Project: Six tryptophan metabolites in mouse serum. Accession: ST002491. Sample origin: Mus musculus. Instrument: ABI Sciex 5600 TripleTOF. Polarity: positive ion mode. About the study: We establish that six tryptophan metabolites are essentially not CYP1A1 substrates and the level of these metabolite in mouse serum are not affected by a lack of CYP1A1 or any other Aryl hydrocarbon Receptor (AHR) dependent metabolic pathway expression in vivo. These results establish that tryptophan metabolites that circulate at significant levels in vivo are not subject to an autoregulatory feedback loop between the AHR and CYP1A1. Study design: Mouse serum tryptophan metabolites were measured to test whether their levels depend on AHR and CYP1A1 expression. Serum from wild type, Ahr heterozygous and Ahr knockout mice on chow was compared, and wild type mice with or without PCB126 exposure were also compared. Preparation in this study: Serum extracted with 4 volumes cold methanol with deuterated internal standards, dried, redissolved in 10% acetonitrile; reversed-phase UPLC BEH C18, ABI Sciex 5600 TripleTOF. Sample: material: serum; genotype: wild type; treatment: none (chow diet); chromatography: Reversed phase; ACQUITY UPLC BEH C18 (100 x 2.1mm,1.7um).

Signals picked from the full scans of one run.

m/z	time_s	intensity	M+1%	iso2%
805.0419	1085	7.9e2	-	-
445.3652	1085	7.5e2	-	-
730.5420	1085	7.5e2	-	-
608.4624	1085	7.4e2	-	-
824.0347	1085	6.4e2	-	-
357.8022	1085	5.8e2	-	-
836.5336	1085	5.7e2	-	-
601.5149	1085	4.7e2	-	-
886.5068	1085	3.9e2	-	-
795.5674	1088	1.3e3	-	-
814.5648	1088	1.3e3	59	-
839.6256	1088	1.2e3	-	-
756.1623	1088	1.1e3	-	-
792.7026	1088	1.1e3	-	-
841.5626	1088	9.9e2	-	-
600.5009	1088	9.1e2	-	-
874.5811	1088	8.0e2	-	-
877.5514	1088	7.3e2	80	-
225.1841	1088	6.6e2	-	-
840.5722	1090	1.4e3	-	-
844.5280	1090	9.7e2	-	-
814.5737	1090	9.1e2	-	-
928.4733	1090	8.9e2	-	-
777.5845	1090	8.6e2	-	-
798.5273	1090	8.5e2	-	-
757.1428	1090	8.1e2	-	-
803.6335	1090	7.3e2	-	-
892.5815	1090	5.3e2	-	-
823.0327	1090	4.9e2	-	-
787.0297	1093	7.2e2	-	-
733.6088	1093	6.7e2	-	-
838.5537	1093	6.4e2	-	-
577.5148	1093	5.4e2	-	-
250.1768	1093	3.6e2	-	-
413.2609	1093	2.7e2	-	-
776.5848	1096	7.5e2	-	-
812.0290	1098	1.2e3	-	-
850.5898	1098	7.7e2	-	-
734.5601	1098	7.4e2	-	-
706.5554	1098	6.6e2	-	-
929.4788	1101	6.5e2	-	-
797.5382	1101	6.5e2	-	-
839.5844	1101	6.2e2	-	-
800.0295	1101	6.1e2	140	-
875.5555	1101	5.9e2	-	-
830.0549	1101	4.9e2	-	-
679.4606	1101	4.5e2	-	-
817.5401	1103	1.4e3	-	-
423.2587	1103	1.1e3	-	-
420.7536	1103	9.0e2	-	-
801.5779	1103	7.0e2	-	-
857.5893	1103	6.7e2	-	-
837.5349	1103	6.6e2	-	-
818.0599	1106	1.3e3	-	-
678.4660	1106	1.2e3	-	-
776.5729	1106	8.4e2	-	-
435.3042	1106	6.6e2	-	-
524.3703	1106	6.6e2	-	-
806.0629	1109	1.3e3	-	-
799.5321	1109	1.3e3	50	-
841.5457	1109	1.1e3	-	-
816.8208	1109	9.3e2	-	-
399.7635	1109	4.8e2	-	-
545.4016	1109	4.5e2	-	-
575.5014	1109	4.2e2	-	-
838.6150	1111	1.4e3	-	-
574.3810	1111	1.3e3	-	-
505.3497	1111	6.5e2	-	-
870.5407	1111	6.5e2	-	-
124.0862	1111	6.0e2	-	-
918.0854	1111	6.0e2	-	-
838.5042	1111	5.8e2	-	-
502.3773	1111	5.1e2	-	-
793.7064	1111	4.6e2	-	-
790.6249	1114	1.1e3	-	-
718.5659	1114	8.9e2	-	-
856.5573	1114	8.2e2	-	-
892.8695	1114	7.7e2	-	-
799.0297	1114	7.5e2	-	-
84.9941	1114	3.9e2	-	-
786.5237	1116	1.2e3	-	-
421.2515	1116	7.5e2	76	-
866.5870	1116	7.0e2	-	-
864.5840	1116	5.9e2	-	-
820.5261	1116	5.5e2	-	-
445.7539	1116	3.7e2	-	-
836.6070	1119	1.3e3	-	-
826.5922	1119	1.2e3	-	-
413.3230	1119	8.3e2	-	-
815.0386	1119	8.0e2	-	-
431.2466	1119	5.3e2	-	-
791.0355	1119	5.1e2	-	-
928.4600	1119	5.0e2	-	-
623.4998	1119	4.3e2	-	-
743.5292	1119	4.0e2	-	-
432.7484	1122	1.3e3	-	-
788.5309	1122	1.3e3	-	-
824.0421	1122	1.1e3	96	-
408.7458	1122	1.0e3	-	-
502.3264	1122	9.0e2	-	-
